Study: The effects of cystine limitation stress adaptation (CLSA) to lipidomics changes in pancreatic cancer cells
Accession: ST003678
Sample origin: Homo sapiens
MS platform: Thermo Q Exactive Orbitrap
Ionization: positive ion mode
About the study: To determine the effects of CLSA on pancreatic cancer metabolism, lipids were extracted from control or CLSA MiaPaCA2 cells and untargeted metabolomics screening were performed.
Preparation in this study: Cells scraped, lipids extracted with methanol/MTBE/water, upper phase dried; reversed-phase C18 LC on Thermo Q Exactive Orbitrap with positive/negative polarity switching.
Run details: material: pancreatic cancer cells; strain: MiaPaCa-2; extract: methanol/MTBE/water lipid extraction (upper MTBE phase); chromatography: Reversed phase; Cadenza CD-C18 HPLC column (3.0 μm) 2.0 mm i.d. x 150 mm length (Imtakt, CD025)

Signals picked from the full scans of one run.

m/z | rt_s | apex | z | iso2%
378.2854 | 1484 | 4.0e5 | - | -
319.1948 | 1484 | 3.8e5 | - | -
578.3543 | 1484 | 3.7e5 | - | -
758.6062 | 1487 | 1.9e6 | 1 | -
332.2433 | 1487 | 1.3e6 | - | -
520.3486 | 1487 | 1.1e6 | 1 | -
788.6168 | 1487 | 1.0e6 | - | -
364.2696 | 1487 | 8.1e5 | - | -
416.2648 | 1487 | 7.7e5 | - | -
430.3168 | 1487 | 7.0e5 | - | -
360.2747 | 1487 | 6.9e5 | - | -
548.3437 | 1487 | 4.5e5 | - | -
532.3490 | 1487 | 4.4e5 | - | -
196.2062 | 1487 | 4.3e5 | - | -
186.2133 | 1487 | 3.8e5 | - | -
376.2696 | 1491 | 1.7e6 | - | -
392.2646 | 1491 | 1.7e6 | - | -
288.2171 | 1491 | 1.3e6 | - | -
760.7176 | 1491 | 9.9e5 | - | -
1162.8198 | 1491 | 8.3e5 | - | -
586.5777 | 1491 | 6.7e5 | - | -
170.1906 | 1491 | 5.3e5 | - | -
171.1018 | 1491 | 5.0e5 | - | -
170.0664 | 1491 | 4.8e5 | - | -
347.2261 | 1491 | 3.7e5 | - | -
676.6245 | 1494 | 2.3e6 | 1 | -
876.6482 | 1494 | 1.9e6 | - | -
650.6087 | 1494 | 7.9e5 | - | -
706.6828 | 1496 | 1.6e6 | - | -
810.6373 | 1496 | 9.6e5 | - | -
892.7160 | 1496 | 6.2e5 | - | -
1297.2550 | 1498 | 3.3e6 | - | -
830.7097 | 1498 | 2.9e6 | 1 | -
446.3116 | 1498 | 2.0e6 | 1 | -
1318.2316 | 1498 | 1.7e6 | 1 | -
674.6452 | 1500 | 3.0e6 | 1 | -
344.2434 | 1500 | 1.5e6 | - | -
894.6934 | 1500 | 1.4e6 | - | -
448.3272 | 1500 | 7.6e5 | - | -
612.5928 | 1500 | 6.6e5 | - | -
185.1732 | 1500 | 6.5e5 | - | -
490.3015 | 1500 | 6.5e5 | - | -
613.5965 | 1500 | 5.0e5 | - | -
493.3208 | 1500 | 5.0e5 | - | -
172.1697 | 1500 | 4.8e5 | - | -
320.2435 | 1500 | 4.5e5 | - | -
896.7106 | 1504 | 3.6e6 | 1 | 21
1194.8568 | 1504 | 1.7e6 | 1 | -
775.7661 | 1504 | 1.2e6 | 1 | -
480.3173 | 1504 | 6.7e5 | - | -
433.2996 | 1504 | 6.2e5 | - | -
546.3646 | 1504 | 3.7e5 | - | -
213.1123 | 1504 | 3.7e5 | - | -
862.7475 | 1504 | 3.4e5 | - | -
212.2123 | 1504 | 3.3e5 | - | -
820.6640 | 1507 | 1.2e6 | - | -
522.3279 | 1507 | 7.2e5 | - | -
367.3360 | 1507 | 6.1e5 | - | -
408.2597 | 1507 | 5.9e5 | - | -
272.1494 | 1507 | 5.3e5 | - | -
192.1750 | 1507 | 4.7e5 | - | -
901.7325 | 1507 | 3.6e5 | - | -
334.2590 | 1507 | 3.5e5 | - | -
181.1224 | 1507 | 3.4e5 | - | -
362.2538 | 1510 | 2.4e6 | - | -
676.6241 | 1510 | 1.9e6 | - | -
248.1494 | 1510 | 1.3e6 | - | -
760.7178 | 1510 | 1.2e6 | - | -
712.6826 | 1510 | 8.7e5 | - | -
322.2227 | 1510 | 7.9e5 | - | -
342.2277 | 1510 | 6.2e5 | - | -
292.1756 | 1510 | 6.1e5 | - | -
366.2490 | 1510 | 5.8e5 | - | -
394.2802 | 1510 | 4.4e5 | - | -
510.3276 | 1510 | 3.3e5 | - | -
628.5877 | 1514 | 2.1e6 | - | -
1158.7864 | 1514 | 1.8e6 | - | -
816.6826 | 1514 | 1.3e6 | 1 | -
854.7005 | 1514 | 1.2e6 | - | -
383.3307 | 1514 | 1.0e6 | - | -
654.6037 | 1514 | 8.4e5 | - | -
244.2274 | 1514 | 5.5e5 | - | -
502.3380 | 1514 | 4.7e5 | - | -
393.2680 | 1514 | 4.4e5 | - | -
142.1591 | 1514 | 4.4e5 | - | -
394.2440 | 1514 | 4.3e5 | - | -
332.1706 | 1514 | 3.9e5 | - | -
707.7037 | 1517 | 2.0e6 | - | -
721.7187 | 1517 | 1.8e6 | - | -
906.7309 | 1517 | 9.7e5 | 1 | -
850.6294 | 1517 | 6.9e5 | - | -
488.3226 | 1517 | 5.6e5 | - | -
496.3123 | 1517 | 4.0e5 | - | -
152.1071 | 1517 | 3.8e5 | - | -
850.7132 | 1519 | 3.6e6 | 1 | 16
934.8071 | 1519 | 3.6e6 | 1 | 22
709.7185 | 1519 | 3.6e6 | 1 | -
681.6882 | 1519 | 3.5e6 | 1 | -
854.6625 | 1519 | 3.1e6 | 1 | -
695.7027 | 1519 | 3.0e6 | 1 | -
892.7600 | 1519 | 2.4e6 | 1 | -
878.6633 | 1519 | 1.9e6 | 1 | -
920.7908 | 1519 | 1.7e6 | 1 | -
906.7759 | 1519 | 1.5e6 | 1 | -
734.6065 | 1519 | 6.2e5 | - | -
242.2843 | 1519 | 5.7e5 | - | -
377.2726 | 1519 | 4.3e5 | - | -
852.6483 | 1523 | 5.1e6 | 1 | -
818.6630 | 1523 | 1.6e6 | 1 | -
364.2570 | 1523 | 6.1e5 | - | -
328.2121 | 1523 | 4.2e5 | - | -
824.6978 | 1526 | 6.1e6 | 1 | 22
908.7910 | 1526 | 5.9e6 | 1 | 21
866.7449 | 1526 | 2.7e6 | 1 | -
894.7749 | 1526 | 2.2e6 | 1 | -
880.7599 | 1526 | 2.0e6 | 1 | -
922.7255 | 1526 | 4.8e5 | 1 | -
462.2703 | 1526 | 3.6e5 | - | -
798.6822 | 1529 | 3.5e6 | 1 | -
882.7752 | 1529 | 2.7e6 | - | -
782.7024 | 1529 | 2.7e6 | 1 | -
698.6083 | 1529 | 2.5e6 | - | -
650.6451 | 1529 | 2.1e6 | - | -
876.7291 | 1529 | 2.0e6 | 1 | -
960.8230 | 1529 | 1.5e6 | - | -
251.1854 | 1529 | 6.7e5 | - | -
860.6962 | 1529 | 5.9e5 | - | -
748.6237 | 1529 | 5.8e5 | - | -
932.7912 | 1533 | 7.8e5 | - | -
408.2960 | 1533 | 6.1e5 | - | -
884.7112 | 1536 | 2.6e6 | 1 | -
790.6691 | 1536 | 1.2e6 | - | -
149.0234 | 1536 | 9.6e5 | - | -
244.1545 | 1536 | 7.4e5 | - | -
922.8435 | 1536 | 6.5e5 | - | -
221.1173 | 1539 | 1.6e6 | - | -
196.1698 | 1539 | 8.7e5 | - | -
216.1596 | 1539 | 7.8e5 | - | -
369.3519 | 1539 | 7.4e5 | - | -
878.7373 | 1539 | 6.6e5 | - | -
728.6555 | 1542 | 5.2e6 | 1 | -
858.6926 | 1542 | 2.3e6 | 1 | -
714.6397 | 1542 | 2.2e6 | - | -
829.6517 | 1542 | 1.1e6 | - | -
907.7341 | 1542 | 6.8e5 | - | -
227.2119 | 1542 | 5.3e5 | - | -
871.7718 | 1545 | 3.3e6 | - | -
694.6350 | 1545 | 2.3e6 | 1 | -
710.7021 | 1545 | 2.0e6 | - | -
778.7286 | 1545 | 7.7e5 | - | -
174.1127 | 1545 | 5.7e5 | - | -
506.2966 | 1545 | 5.3e5 | - | -
350.2176 | 1545 | 5.0e5 | - | -
856.7152 | 1548 | 5.6e6 | 1 | -
874.6534 | 1548 | 4.5e6 | 1 | -
626.6085 | 1548 | 2.9e6 | 1 | -
624.6293 | 1548 | 2.8e6 | - | -
668.6555 | 1548 | 1.6e6 | - | -
828.6844 | 1548 | 1.3e6 | 1 | -
216.1960 | 1548 | 7.8e5 | - | -
276.1807 | 1548 | 5.6e5 | - | -
836.7322 | 1548 | 3.3e5 | - | -
634.6501 | 1551 | 3.9e6 | 1 | -
735.7697 | 1551 | 2.6e6 | - | -
668.6194 | 1551 | 2.3e6 | 1 | -
721.7550 | 1551 | 1.5e6 | - | -
452.2494 | 1551 | 1.3e6 | - | -
332.2068 | 1551 | 1.2e6 | - | -
304.1755 | 1551 | 1.1e6 | - | -
241.2640 | 1551 | 9.5e5 | - | -
348.2021 | 1551 | 9.4e5 | - | -
652.6243 | 1551 | 9.0e5 | - | -
707.7392 | 1551 | 8.7e5 | - | -
335.1896 | 1551 | 8.1e5 | - | -
168.1748 | 1551 | 7.8e5 | - | -
280.1757 | 1551 | 7.3e5 | - | -
434.2386 | 1551 | 6.2e5 | - | -
360.2019 | 1551 | 6.0e5 | - | -
438.2699 | 1551 | 5.4e5 | - | -
720.6502 | 1551 | 5.4e5 | - | -
156.1578 | 1551 | 3.5e5 | - | -
466.2654 | 1551 | 3.3e5 | - | -
341.3035 | 1554 | 5.9e6 | - | -
647.5588 | 1554 | 5.7e6 | 1 | -
812.6569 | 1554 | 3.4e6 | - | -
766.7076 | 1554 | 3.0e6 | 1 | 27
367.3361 | 1554 | 2.9e6 | 1 | -
376.2331 | 1554 | 2.7e6 | 1 | -
625.5766 | 1554 | 2.5e6 | - | -
364.2329 | 1554 | 1.9e6 | - | -
683.6298 | 1554 | 1.8e6 | - | -
752.6898 | 1554 | 1.7e6 | - | -
392.2878 | 1554 | 1.7e6 | - | -
880.7155 | 1554 | 1.6e6 | - | -
843.6672 | 1554 | 1.6e6 | - | -
380.2282 | 1554 | 1.4e6 | - | -
436.2546 | 1554 | 1.3e6 | - | -
244.1908 | 1554 | 1.1e6 | - | -
854.7013 | 1554 | 1.1e6 | - | -
230.1752 | 1554 | 9.2e5 | - | -
